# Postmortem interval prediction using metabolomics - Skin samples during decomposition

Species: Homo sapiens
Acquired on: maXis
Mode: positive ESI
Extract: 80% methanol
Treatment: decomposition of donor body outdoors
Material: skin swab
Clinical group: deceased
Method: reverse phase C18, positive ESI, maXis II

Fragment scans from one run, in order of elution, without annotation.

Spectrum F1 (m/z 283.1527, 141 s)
(265.2471, 999)
(153.1685, 528)
(167.0750, 528)
(247.2315, 478)
(183.1108, 421)
(249.1077, 421)
(177.1568, 377)
(281.1317, 377)
(129.0397, 364)
(281.0691, 364)
(207.0986, 358)
(275.1407, 358)
(79.0531, 346)
(227.1801, 333)

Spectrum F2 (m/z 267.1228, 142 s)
(249.1022, 999)
(94.0730, 921)
(250.1073, 898)
(183.1295, 696)
(137.1182, 674)
(168.0001, 651)
(181.0784, 651)
(221.1048, 651)
(231.1461, 640)
(122.9662, 629)
(141.0921, 618)
(264.8125, 607)
(223.0478, 584)
(265.0673, 561)

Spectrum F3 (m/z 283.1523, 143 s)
(283.1489, 999)
(265.2479, 152)
(149.0519, 140)
(191.1842, 103)
(148.1236, 89)
(267.1602, 86)
(281.1115, 83)
(209.1053, 78)
(187.0770, 77)
(111.1191, 76)
(259.0062, 76)
(171.1338, 71)
(107.0830, 67)
(125.0959, 67)

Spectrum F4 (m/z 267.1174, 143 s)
(203.0201, 999)
(187.0585, 954)
(207.0112, 939)
(191.0328, 909)
(231.1715, 909)
(200.7731, 850)
(248.2675, 850)
(155.0524, 835)
(123.1212, 820)
(121.0602, 805)
(231.1042, 715)
(249.0120, 701)
(195.0474, 656)
(152.9735, 626)

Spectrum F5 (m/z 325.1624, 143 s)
(323.1487, 999)
(307.1550, 615)
(291.0320, 530)
(268.1619, 476)
(278.1167, 446)
(111.0760, 407)
(283.2705, 400)
(308.1326, 392)
(272.1183, 377)
(265.2563, 369)
(217.0762, 354)
(257.2173, 346)
(285.0578, 346)
(323.2443, 346)

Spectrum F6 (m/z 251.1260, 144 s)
(209.0708, 999)
(211.1012, 916)
(246.9385, 699)
(85.0304, 650)

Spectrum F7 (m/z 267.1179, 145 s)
(155.0690, 999)
(97.0583, 909)
(147.1209, 842)
(185.1408, 819)
(187.0614, 763)
(209.0648, 696)
(199.0674, 640)
(261.0621, 617)
(95.0855, 606)
(265.0280, 561)
(231.0531, 550)
(179.0827, 494)
(197.0475, 494)
(221.0662, 483)

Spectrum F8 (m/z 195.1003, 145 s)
(195.0988, 999)
(170.9747, 205)
(99.0473, 185)
(179.1096, 139)

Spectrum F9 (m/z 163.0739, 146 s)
(105.0345, 999)
(139.9810, 316)
(105.5419, 154)

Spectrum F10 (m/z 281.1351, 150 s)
(281.1336, 999)
(265.1451, 193)
(279.2401, 123)
(263.2373, 94)
(127.1078, 72)
(279.0851, 65)
(153.1305, 60)
(204.0271, 60)
(265.2549, 60)
(179.1512, 57)
(247.2489, 57)
(163.1449, 50)
(203.0686, 49)
(141.0623, 48)

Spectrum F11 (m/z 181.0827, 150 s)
(181.0808, 999)
(159.9681, 426)
(119.0803, 269)
(135.1191, 201)
(163.1109, 147)

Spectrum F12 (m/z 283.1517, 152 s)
(283.1501, 999)
(265.1449, 116)
(266.2586, 54)
(266.1141, 53)
(265.2521, 43)
(265.2372, 41)
(281.1416, 38)
(99.0382, 37)
(247.2143, 34)
(167.1459, 34)
(185.1541, 34)
(261.0589, 34)
(191.1812, 32)
(207.1358, 30)

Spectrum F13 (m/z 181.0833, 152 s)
(181.0829, 999)
(141.9438, 185)
(139.0705, 180)
(97.9660, 174)
(105.0272, 164)
(111.9703, 132)
(113.0992, 130)
(163.0445, 127)
(163.1135, 122)
(159.9678, 114)

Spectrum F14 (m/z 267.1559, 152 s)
(267.1529, 999)
(249.1148, 152)
(205.1939, 90)
(251.0863, 72)
(178.0665, 68)
(129.0337, 63)
(204.1355, 63)
(215.0261, 63)
(112.0807, 60)
(228.9752, 54)
(249.0876, 54)
(239.1504, 53)
(249.2294, 53)
(153.0896, 50)

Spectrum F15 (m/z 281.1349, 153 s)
(281.1377, 999)
(265.1504, 188)
(101.0629, 133)
(98.1032, 129)
(265.2466, 124)
(156.0194, 110)
(195.1006, 104)
(206.0449, 98)
(247.2525, 95)
(153.0919, 93)
(213.1885, 93)
(263.2411, 93)
(247.1883, 91)
(147.0828, 88)

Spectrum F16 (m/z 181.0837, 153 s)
(181.0810, 999)
(163.0784, 166)
(165.0969, 148)
(165.0476, 102)
(159.9736, 98)
(135.0876, 80)

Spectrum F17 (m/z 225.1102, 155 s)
(225.1114, 999)
(207.1264, 223)
(109.0644, 143)
(161.1194, 106)
(143.1056, 104)
(181.0707, 102)
(163.1141, 98)
(161.0928, 91)
(123.1177, 89)
(206.1099, 89)
(105.0361, 85)
(153.0432, 85)
(201.0730, 84)
(162.1358, 74)

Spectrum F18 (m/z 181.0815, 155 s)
(181.0776, 999)
(165.0883, 235)
(123.0439, 162)
(147.0589, 101)
(123.0850, 92)
(165.1317, 86)

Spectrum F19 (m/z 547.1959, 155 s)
(337.1055, 999)
(338.1115, 264)
(233.0844, 210)
(234.0677, 54)
(339.1136, 49)
(339.0772, 34)
(339.1619, 33)
(153.0669, 32)

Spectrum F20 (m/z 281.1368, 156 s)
(281.1383, 999)
(265.1491, 157)
(151.1348, 96)
(279.1142, 81)
(229.1178, 67)
(94.9576, 65)
(139.0726, 65)
(251.1302, 65)
(252.0194, 62)
(137.0999, 59)
(264.1233, 59)
(247.1328, 58)
(265.1025, 58)
(163.1236, 55)

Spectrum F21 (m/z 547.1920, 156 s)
(337.1047, 999)
(338.1035, 160)
(233.0783, 133)
(339.1178, 40)
(309.1337, 35)
(327.0237, 32)
(261.0563, 31)

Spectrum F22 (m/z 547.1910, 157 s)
(337.1028, 999)
(338.1047, 259)
(233.0815, 107)
(234.0876, 68)
(337.0220, 66)
(375.1677, 53)
(387.1113, 36)
(262.1577, 31)
(377.0281, 31)
(336.9864, 30)

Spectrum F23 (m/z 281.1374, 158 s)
(281.1352, 999)
(175.0693, 91)
(196.0882, 83)
(263.2315, 83)
(97.1008, 81)
(139.0747, 80)
(179.0280, 77)
(249.0685, 74)
(135.0877, 68)
(213.0453, 63)
(157.0843, 60)
(265.1435, 60)
(165.0830, 60)
(231.0718, 60)

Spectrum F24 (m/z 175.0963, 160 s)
(175.1000, 999)
(157.0851, 208)
(121.0771, 107)
(111.0669, 94)
(119.0461, 92)
(111.0821, 81)

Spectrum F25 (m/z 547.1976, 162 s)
(337.1022, 999)
(338.1075, 243)
(233.0772, 148)
(337.0234, 68)
(309.0543, 49)
(387.1417, 45)
(169.0909, 41)
(249.1000, 40)
(388.1620, 37)
(207.0687, 36)
(261.1112, 35)
(235.1076, 34)
(336.8794, 34)
(373.1544, 33)

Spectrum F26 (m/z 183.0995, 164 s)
(183.0991, 999)
(159.9709, 146)
(141.9560, 103)
(167.1117, 93)
(169.0522, 68)
(137.0850, 67)
(177.9599, 63)
(95.0853, 53)
(95.0491, 50)
(127.0730, 50)
(99.0129, 46)
(177.9835, 43)
(143.9653, 42)
(141.9361, 40)

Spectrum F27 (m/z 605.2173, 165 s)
(605.2095, 999)
(365.1311, 538)
(365.1038, 317)
(337.1123, 278)
(261.1041, 262)
(366.1364, 157)
(323.1417, 155)
(586.9760, 153)
(127.0424, 150)
(460.0760, 144)
(585.2201, 144)
(285.0104, 141)
(295.1469, 132)
(449.0807, 130)

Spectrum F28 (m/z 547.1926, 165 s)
(337.1028, 999)
(338.1023, 207)
(233.0817, 138)
(181.0506, 41)
(335.0907, 37)
(339.1015, 33)

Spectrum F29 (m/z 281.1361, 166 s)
(281.1359, 999)
(265.2622, 97)
(223.0982, 67)
(247.2389, 60)
(279.1333, 59)
(145.0983, 55)
(263.1366, 55)
(163.1547, 48)
(165.0709, 47)
(95.0893, 45)
(121.1040, 42)
(157.1290, 42)
(93.0329, 40)
(111.1017, 39)

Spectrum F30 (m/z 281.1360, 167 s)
(265.1457, 999)
(265.2507, 787)
(139.0381, 656)
(109.0652, 576)
(139.0692, 547)
(166.0533, 547)
(181.0888, 503)
(219.1265, 488)
(179.0663, 423)
(247.2349, 394)
(245.2408, 386)
(269.1478, 365)
(236.8984, 357)
(125.0234, 350)
